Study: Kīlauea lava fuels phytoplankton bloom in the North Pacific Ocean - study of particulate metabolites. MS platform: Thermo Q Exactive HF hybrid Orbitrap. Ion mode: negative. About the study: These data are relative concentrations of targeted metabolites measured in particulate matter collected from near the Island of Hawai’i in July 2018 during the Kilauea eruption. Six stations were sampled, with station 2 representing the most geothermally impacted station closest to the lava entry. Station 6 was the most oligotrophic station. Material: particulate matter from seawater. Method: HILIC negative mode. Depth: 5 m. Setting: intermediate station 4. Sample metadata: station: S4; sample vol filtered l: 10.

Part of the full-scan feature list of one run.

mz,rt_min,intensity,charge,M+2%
94.9795,19.58,1.2e6,-,-
61.1145,19.61,4.4e5,-,-
60.8695,19.61,4.1e5,-,-
106.0400,19.69,1.3e6,-,-
107.0352,19.69,7.0e5,-,-
60.9832,19.82,5.4e5,-,-
61.1145,19.85,4.7e5,-,-
61.0006,19.88,6.9e5,-,-
61.0013,19.95,4.5e5,-,-
60.9830,20.01,6.3e5,-,-
60.8696,20.01,4.4e5,-,-
60.9829,20.07,6.5e5,-,-
94.9795,20.09,1.4e6,-,-
61.1145,20.09,4.4e5,-,-
60.8695,20.10,4.3e5,-,-
106.0400,20.12,8.8e5,-,-
222.9299,20.15,4.5e5,-,-
61.9952,20.20,5.9e6,-,-
106.0400,20.26,1.1e6,-,-
107.0352,20.26,3.9e5,-,-
148.9611,20.28,6.3e5,-,-
61.0169,20.31,4.9e5,-,-
74.9926,20.33,9.5e5,-,-
61.1146,20.34,4.6e5,-,-
60.8696,20.34,3.9e5,-,-
60.8696,20.45,4.0e5,-,-
156.0117,20.50,4.0e6,-,-
107.0352,20.52,7.3e5,-,-
60.9830,20.52,6.8e5,-,-
83.0239,20.52,6.4e5,-,-
109.0397,20.52,5.8e5,-,-
90.9702,20.57,3.3e6,-,-
60.8696,20.61,3.9e5,-,-
60.9831,20.64,7.1e5,-,-
107.0352,20.71,6.0e5,-,-
109.0397,20.71,5.9e5,-,-
61.1146,20.74,4.8e5,-,-
60.8696,20.74,4.3e5,-,-
106.0400,20.80,1.9e6,-,-
60.9831,20.85,7.2e5,-,-
61.0169,20.88,4.8e5,-,-
106.0400,20.95,1.1e6,-,-
109.0397,20.95,5.6e5,-,-
62.9961,21.03,4.3e6,-,-
61.1145,21.03,4.5e5,-,-
123.9011,21.09,6.9e5,-,-
61.0007,21.19,6.4e5,-,-
156.9424,21.22,4.1e5,-,-
61.0011,21.35,4.0e5,-,-
60.9830,21.36,6.6e5,-,-
94.9795,21.38,1.2e6,-,-
60.9830,21.47,7.1e5,-,-
106.0400,21.54,3.3e7,1,-
83.0239,21.54,2.2e7,-,-
68.0130,21.54,1.5e7,-,-
109.0397,21.54,1.3e7,-,-
107.0352,21.54,1.2e7,-,-
65.0133,21.54,1.1e7,-,-
122.0350,21.54,8.8e6,-,-
91.0290,21.54,7.8e6,-,-
92.0243,21.54,6.7e6,-,-
134.0351,21.54,5.4e6,-,-
95.0240,21.54,5.2e6,-,-
136.0507,21.54,5.1e6,-,-
98.0236,21.54,5.0e6,-,-
82.0287,21.54,4.9e6,-,-
148.0508,21.54,4.9e6,-,-
93.0083,21.54,4.7e6,-,-
108.0192,21.54,4.4e6,-,-
145.0511,21.54,4.2e6,-,-
125.0347,21.54,4.1e6,-,-
111.0190,21.54,3.5e6,-,-
131.0354,21.54,3.4e6,-,-
132.0558,21.54,3.3e6,-,-
121.0509,21.54,3.1e6,-,-
163.0618,21.54,3.0e6,-,-
119.0241,21.54,2.9e6,-,-
105.0448,21.54,2.8e6,-,-
81.0447,21.54,2.8e6,-,-
86.0236,21.54,2.7e6,-,-
120.0557,21.54,2.5e6,-,-
118.0400,21.54,2.5e6,-,-
150.0665,21.54,2.5e6,-,-
82.0399,21.54,2.4e6,-,-
94.0036,21.54,2.1e6,-,-
149.0461,21.54,2.0e6,-,-
116.0244,21.54,1.7e6,-,-
117.0196,21.54,1.6e6,-,-
166.0616,21.54,1.6e6,-,-
189.0777,21.54,1.5e6,-,-
147.0668,21.54,1.2e6,-,-
171.0670,21.54,1.0e6,-,-
144.0559,21.54,8.0e5,-,-
114.9352,21.54,7.9e5,-,-
121.0276,21.54,4.5e5,-,-
